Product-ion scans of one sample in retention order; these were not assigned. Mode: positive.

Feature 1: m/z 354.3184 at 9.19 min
Dominant (50-100%)	184.0735,264.2681
Minor (5-20%)	86.0979,124.9988,256.2611,265.2704
Trace (0-5%)	82.0672,185.0752,236.2396

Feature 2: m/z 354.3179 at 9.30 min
Dominant (50-100%)	184.0743,264.2672
Major (20-50%)	125.0007
Minor (5-20%)	185.0770,265.2738
Trace (0-5%)	86.0972

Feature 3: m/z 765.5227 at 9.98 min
Dominant (50-100%)	627.5345
Major (20-50%)	628.5379
Minor (5-20%)	164.0089,601.5187,623.4990,629.5442
Trace (0-5%)	120.9666,121.1010,135.1172,184.0741,265.2525,289.2518,332.2956,339.2896,363.2881,577.5063,624.5059,625.5134,721.4766,722.4778,765.5256

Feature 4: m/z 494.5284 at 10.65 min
Dominant (50-100%)	494.5302
Minor (5-20%)	242.2520
Trace (0-5%)	256.2620,270.2761,284.2936

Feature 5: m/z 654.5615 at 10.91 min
Dominant (50-100%)	355.2839,549.4882
Major (20-50%)	356.2864,409.3304,550.4846
Minor (5-20%)	211.2076,381.2976,383.3228,403.2807,410.3368,571.4779

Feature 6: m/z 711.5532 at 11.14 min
Dominant (50-100%)	711.5529
Minor (5-20%)	184.0718,337.2706,407.3123,409.3299,429.3018,431.3083,573.4927,601.5165
Trace (0-5%)	95.0856,185.0766,410.3354,411.3341,624.5034,645.5381

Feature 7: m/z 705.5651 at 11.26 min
Dominant (50-100%)	184.0731,705.5634
Minor (5-20%)	355.2820,551.5048,573.4863
Trace (0-5%)	155.0674,185.0705,239.2382,356.2885,449.3214,450.3228,552.5080,574.4953,577.5108,703.5516

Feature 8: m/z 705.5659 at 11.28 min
Dominant (50-100%)	184.0731,705.5631
Minor (5-20%)	155.0672,185.0785,355.2844,449.3289,551.5020,552.5023,573.4797,703.5402
Trace (0-5%)	450.3239,574.4860,577.5143

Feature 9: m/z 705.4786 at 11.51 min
Dominant (50-100%)	184.0735
Major (20-50%)	647.5214
Minor (5-20%)	80.9501,184.0380,369.2997,523.4824,645.5490,648.5187,649.5208

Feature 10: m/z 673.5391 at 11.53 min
Dominant (50-100%)	673.5398
Minor (5-20%)	369.3039,391.2820,409.3295,563.5052
Trace (0-5%)	564.4963

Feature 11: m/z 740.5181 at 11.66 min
Dominant (50-100%)	603.5361
Major (20-50%)	164.0068,604.5416
Minor (5-20%)	120.9686,135.1179,265.2537,308.2947,339.2863,577.5217,599.4998,673.5413,697.4768,740.5209
Trace (0-5%)	95.0870,97.1011,109.1022,149.1295,578.5233,600.5073,603.4269,674.5458,698.4756

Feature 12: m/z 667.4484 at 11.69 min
Dominant (50-100%)	667.4489
Minor (5-20%)	389.2505,651.7601
Trace (0-5%)	467.3006,475.2865,652.0958

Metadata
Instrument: maXis
Method: maXis Impact, C18 RP-UHPLC, positive mode LC-MS/MS
Run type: blank
Data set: GFOP - Food - Plate4 fermented
Repository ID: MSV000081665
